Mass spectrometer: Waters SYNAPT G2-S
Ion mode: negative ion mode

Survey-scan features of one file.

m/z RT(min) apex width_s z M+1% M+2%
338.866 12.65 4.1e2 53 - - -
397.225 12.65 3.2e2 105 - - -
233.972 12.65 3.1e2 106 - - -
186.114 12.65 2.4e2 41 - - -
782.737 12.65 2.4e2 40 - - -
737.749 12.65 2.2e2 28 - - -
584.805 12.73 8.8e2 85 - - -
183.013 12.73 6.9e2 28 - - -
668.772 12.73 5.5e2 40 - - -
425.257 12.73 4.6e2 25 - - -
138.020 12.73 4.5e2 129 - - -
444.889 12.73 3.9e2 52 - - -
322.211 12.73 3.7e2 52 - - -
805.743 12.73 2.9e2 28 - - -
275.170 12.73 2.5e2 37 - - -
792.774 12.73 2.4e2 20 - - -
816.816 12.73 2.2e2 40 - - -
308.960 12.73 2.1e2 37 - - -
442.805 12.73 1.8e2 37 - - -
313.166 12.78 4.5e2 20 - - -
544.828 12.78 4.2e2 28 - - -
602.778 12.78 4.1e2 57 - - -
142.929 12.78 3.6e2 42 - - -
622.836 12.78 3.2e2 28 - - -
763.574 12.78 3.1e2 77 - - -
128.035 12.78 2.6e2 85 - - -
376.945 12.78 2.3e2 44 - - -
695.783 12.78 1.9e2 40 - - -
596.885 12.78 1.9e2 48 - - -
780.734 12.86 6.5e2 24 - - -
470.895 12.86 5.7e2 85 - - -
335.225 12.86 5.3e2 53 - - -
560.797 12.86 4.2e2 57 - - -
132.900 12.86 4.0e2 77 - - -
706.793 12.86 3.9e2 12 - - -
206.898 12.86 3.0e2 33 - - -
233.154 12.86 2.5e2 125 - - -
157.011 12.92 7.2e2 90 - - -
254.905 12.92 6.7e2 70 - - -
121.030 12.92 4.2e2 78 - - -
180.922 12.92 2.7e2 48 - - -
686.745 12.92 2.5e2 24 - - -
151.013 12.92 2.3e2 24 - - -
228.902 12.92 2.3e2 60 - - -
660.726 12.92 1.6e2 32 - - -
292.985 12.98 5.2e2 90 - - -
820.701 12.98 4.4e2 37 - - -
197.963 12.98 3.7e2 82 - - -
184.916 12.98 2.6e2 33 - - -
451.214 12.98 2.5e2 28 - - -
601.164 13.06 4.9e2 28 - - -
796.708 13.06 3.6e2 17 - - -
239.066 13.06 3.4e2 28 - - -
834.749 13.06 3.4e2 33 - - -
137.892 13.12 3.6e2 126 - - -
271.063 13.12 2.7e2 33 - - -
321.210 13.20 1.9e3 60 - - -
129.976 13.20 1.3e3 62 - - -
517.204 13.20 1.2e3 17 - - -
432.849 13.20 9.3e2 33 - - -
669.151 13.20 7.7e2 22 - - -
642.763 13.20 7.4e2 70 - - -
710.748 13.20 7.0e2 53 - - -
753.114 13.20 6.2e2 12 - - -
323.169 13.20 6.1e2 32 - - -
752.726 13.20 5.7e2 25 - - -
237.944 13.20 5.4e2 22 - - -
621.855 13.20 5.3e2 24 - - -
417.899 13.20 4.8e2 12 - - -
826.796 13.20 4.6e2 24 - - -
364.857 13.20 3.5e2 45 - - -
154.947 13.20 3.5e2 105 - - -
439.190 13.20 2.7e2 25 - - -
518.812 13.20 2.3e2 20 - - -
804.738 13.26 1.8e3 13 - - -
584.801 13.26 1.6e3 13 - - -
610.814 13.26 1.5e3 33 - - -
432.854 13.26 1.4e3 25 - - -
585.192 13.26 1.3e3 13 - - -
102.957 13.26 1.3e3 82 - - -
691.533 13.26 1.2e3 77 - - -
668.763 13.26 1.1e3 13 - - -
570.827 13.26 9.6e2 22 - - -
820.716 13.26 9.2e2 17 - - -
736.751 13.26 8.9e2 53 1 36 -
135.895 13.26 8.7e2 129 - - -
806.737 13.26 8.2e2 40 - - -
848.727 13.26 6.3e2 45 1 63 -
406.852 13.26 6.1e2 42 - - -
586.802 13.26 5.8e2 13 - - -
628.785 13.26 5.7e2 20 - - -
653.181 13.26 5.7e2 17 - - -
125.929 13.26 5.6e2 17 - - -
726.719 13.26 5.6e2 22 - - -
822.710 13.26 5.5e2 22 - - -
654.790 13.26 5.5e2 17 - - -
721.779 13.26 5.1e2 28 - - -
737.138 13.26 4.9e2 17 - - -
644.754 13.26 4.4e2 98 - - -
485.884 13.26 3.7e2 65 - - -
809.760 13.26 3.5e2 22 - - -
410.857 13.26 3.5e2 17 - - -
780.778 13.26 3.4e2 25 - - -
434.854 13.26 2.6e2 22 - - -
458.865 13.34 1.4e3 36 - - -
183.012 13.34 6.4e2 29 - - -
612.811 13.34 6.3e2 57 - - -
170.943 13.34 6.2e2 25 - - -
128.959 13.34 4.2e2 25 - - -
395.244 13.34 3.6e2 40 - - -
349.241 13.34 3.5e2 85 - - -
146.923 13.40 1.8e3 12 - - -
102.933 13.40 1.3e3 20 - - -
279.162 13.40 1.1e3 16 - - -
296.869 13.40 8.7e2 12 - - -
134.865 13.46 1.2e3 33 - - -
333.893 13.46 1.1e3 12 - - -
425.255 13.46 1.0e3 29 - - -
132.868 13.46 9.4e2 28 - - -
235.908 13.46 8.0e2 12 - - -
102.971 13.46 6.4e2 24 - - -
178.949 13.46 6.2e2 25 - - -
175.959 13.46 6.1e2 25 - - -
287.889 13.46 5.7e2 53 - - -
543.789 13.46 2.3e2 60 - - -
221.842 13.54 2.0e3 13 - - -
164.927 13.54 1.7e3 17 - - -
125.873 13.54 1.3e3 13 - - -
114.934 13.54 1.2e3 20 - - -
184.876 13.54 9.7e2 25 - - -
149.994 13.54 9.1e2 25 - - -
268.868 13.54 8.9e2 20 - - -
118.927 13.54 8.0e2 20 - - -
196.984 13.54 7.9e2 16 - - -
238.077 13.60 2.0e3 25 2 19 -
245.066 13.60 1.3e3 16 - - -
146.938 13.60 1.1e3 48 - - -
232.058 13.60 7.0e2 16 - - -
185.884 13.60 7.0e2 32 - - -
279.856 13.60 6.0e2 56 - - -
187.881 13.60 4.0e2 32 - - -
231.871 13.60 3.8e2 36 - - -
136.862 13.60 3.4e2 33 - - -
287.612 13.60 2.9e2 16 - - -
246.074 13.67 2.0e3 21 2 26 -
194.905 13.67 1.3e3 48 - - -
229.874 13.67 8.4e2 33 - - -
135.902 13.67 7.8e2 36 - - -
173.871 13.67 7.7e2 23 - - -
265.827 13.67 7.1e2 28 - - -
217.861 13.67 6.8e2 36 - - -
225.897 13.67 6.6e2 28 - - -
309.853 13.67 4.0e2 20 - - -
369.861 13.67 3.4e2 28 - - -
307.855 13.73 1.2e3 28 - - -
291.882 13.73 1.1e3 41 - - -
261.850 13.73 9.9e2 28 - - -
150.915 13.73 9.8e2 45 - - -
149.908 13.73 9.7e2 53 - - -
166.910 13.73 9.5e2 28 - - -
102.949 13.73 7.9e2 40 - - -
323.854 13.73 7.6e2 32 - - -
263.864 13.73 7.5e2 25 - - -
427.855 13.73 6.8e2 36 - - -
329.838 13.73 5.6e2 36 - - -
359.869 13.73 5.2e2 44 - - -
550.797 13.73 5.1e2 36 - - -
342.824 13.73 4.2e2 36 - - -
407.816 13.73 4.1e2 36 - - -
193.917 13.73 3.9e2 53 - - -
443.829 13.73 3.8e2 25 - - -
215.868 13.73 3.2e2 28 - - -
340.833 13.73 3.1e2 28 - - -
456.788 13.73 2.9e2 23 - - -
227.894 13.73 2.9e2 28 - - -
416.844 13.73 2.6e2 20 - - -
339.827 13.73 2.6e2 41 - - -
392.780 13.73 2.4e2 41 - - -
426.816 13.73 2.3e2 25 - - -
378.777 13.73 2.1e2 23 - - -
508.773 13.73 2.1e2 36 - - -
162.934 13.73 2.0e2 25 - - -
436.813 13.73 1.6e2 25 - - -
190.928 13.81 1.7e3 36 - - -
163.941 13.81 1.1e3 53 - - -
278.852 13.81 1.0e3 28 - - -
350.856 13.81 9.4e2 28 - - -
354.835 13.81 7.3e2 20 - - -
218.868 13.81 6.7e2 23 - - -
233.931 13.81 6.3e2 28 - - -
428.794 13.81 6.0e2 40 - - -
482.808 13.81 5.6e2 32 - - -
391.842 13.81 5.6e2 36 - - -
311.832 13.81 5.5e2 28 - - -
206.972 13.81 5.5e2 41 - - -
290.886 13.81 5.5e2 51 - - -
574.757 13.81 5.3e2 28 - - -
260.862 13.81 4.7e2 28 - - -
495.738 13.81 4.6e2 32 - - -
396.891 13.81 3.9e2 36 - - -
205.935 13.81 3.5e2 40 - - -
486.829 13.81 3.5e2 25 - - -
592.728 13.81 3.4e2 23 - - -
410.783 13.81 3.3e2 28 - - -
475.799 13.81 3.3e2 32 - - -
507.775 13.81 2.4e2 40 - - -
279.865 13.81 2.4e2 36 - - -
554.772 13.81 2.4e2 36 - - -
434.802 13.81 2.4e2 33 - - -
642.745 13.81 2.2e2 36 - - -
591.720 13.81 2.0e2 33 - - -
564.769 13.81 2.0e2 20 - - -
167.918 13.87 1.5e3 44 - - -
488.827 13.87 1.5e3 41 1 28 -
240.903 13.87 1.4e3 23 - - -
371.900 13.87 1.3e3 28 - - -
143.935 13.87 1.1e3 44 - - -
161.926 13.87 8.7e2 41 - - -
117.935 13.87 8.0e2 36 - - -
556.813 13.87 7.9e2 20 - - -
241.899 13.87 6.7e2 32 - - -
335.889 13.87 6.6e2 36 - - -
395.780 13.87 6.4e2 28 - - -
463.765 13.87 6.1e2 23 - - -
191.935 13.87 5.8e2 41 - - -
290.883 13.87 5.5e2 25 - - -
624.799 13.87 5.1e2 40 - - -
618.784 13.87 5.0e2 36 - - -
605.756 13.87 4.6e2 28 - - -
537.768 13.87 4.6e2 23 - - -
152.923 13.87 4.5e2 36 - - -
247.893 13.87 4.4e2 44 - - -
422.821 13.87 4.0e2 32 - - -
245.895 13.87 4.0e2 20 - - -
595.697 13.87 3.8e2 28 - - -
452.811 13.87 3.4e2 43 - - -
644.744 13.87 3.3e2 48 - - -
582.770 13.87 3.2e2 28 - - -
149.927 13.87 3.0e2 23 - - -
410.810 13.87 3.0e2 36 - - -
197.910 13.87 2.9e2 33 - - -
264.872 13.87 2.8e2 16 - - -
309.859 13.87 2.6e2 45 - - -
147.934 13.87 2.3e2 20 - - -
411.791 13.87 2.0e2 64 - - -
414.827 13.87 1.9e2 20 - - -
492.803 13.93 1.4e3 40 - - -
339.866 13.93 8.4e2 69 - - -
211.908 13.93 8.1e2 53 - - -
294.829 13.93 7.8e2 33 - - -
418.844 13.93 5.4e2 36 - - -
388.801 13.93 5.0e2 32 - - -
478.769 13.93 3.7e2 28 - - -
250.838 13.93 3.2e2 32 - - -
576.755 13.93 3.2e2 32 - - -
392.850 13.93 3.1e2 36 - - -
776.633 13.93 2.8e2 28 - - -
308.862 13.93 2.6e2 36 - - -
362.815 13.93 2.5e2 33 - - -
303.912 13.93 2.5e2 48 - - -
273.865 13.93 2.3e2 32 - - -
222.845 13.93 2.1e2 51 - - -
507.799 13.93 2.0e2 23 - - -
565.806 13.93 1.8e2 32 - - -
710.726 13.93 1.5e2 23 - - -
196.913 14.01 5.6e2 36 - - -
346.839 14.01 4.8e2 43 - - -
433.873 14.01 4.4e2 69 - - -
392.844 14.01 3.5e2 44 - - -
357.869 14.01 2.8e2 40 - - -
427.858 14.06 5.3e2 59 - - -
321.857 14.06 3.9e2 44 - - -
582.776 14.06 3.3e2 31 - - -
692.785 14.06 3.3e2 33 - - -
659.703 14.06 2.8e2 36 - - -
367.863 14.06 2.2e2 59 - - -
315.883 14.06 2.0e2 31 - - -
341.863 14.14 2.5e2 56 - - -
542.782 14.14 2.5e2 41 - - -
595.802 14.14 2.4e2 56 - - -
514.785 14.14 1.8e2 23 - - -
359.872 14.20 4.3e2 44 - - -
385.872 14.28 3.1e2 56 - - -
162.932 14.28 2.2e2 36 - - -
397.828 14.28 1.2e2 31 - - -
409.848 14.34 1.9e2 33 - - -
430.780 14.34 1.6e2 24 - - -
272.882 14.39 4.0e2 64 - - -
601.823 14.47 2.5e2 33 - - -
184.878 14.47 2.2e2 20 - - -
331.863 14.47 1.6e2 33 - - -
387.832 14.47 1.5e2 23 - - -
146.933 14.66 7.0e2 16 - - -
381.836 14.66 2.7e2 44 - - -
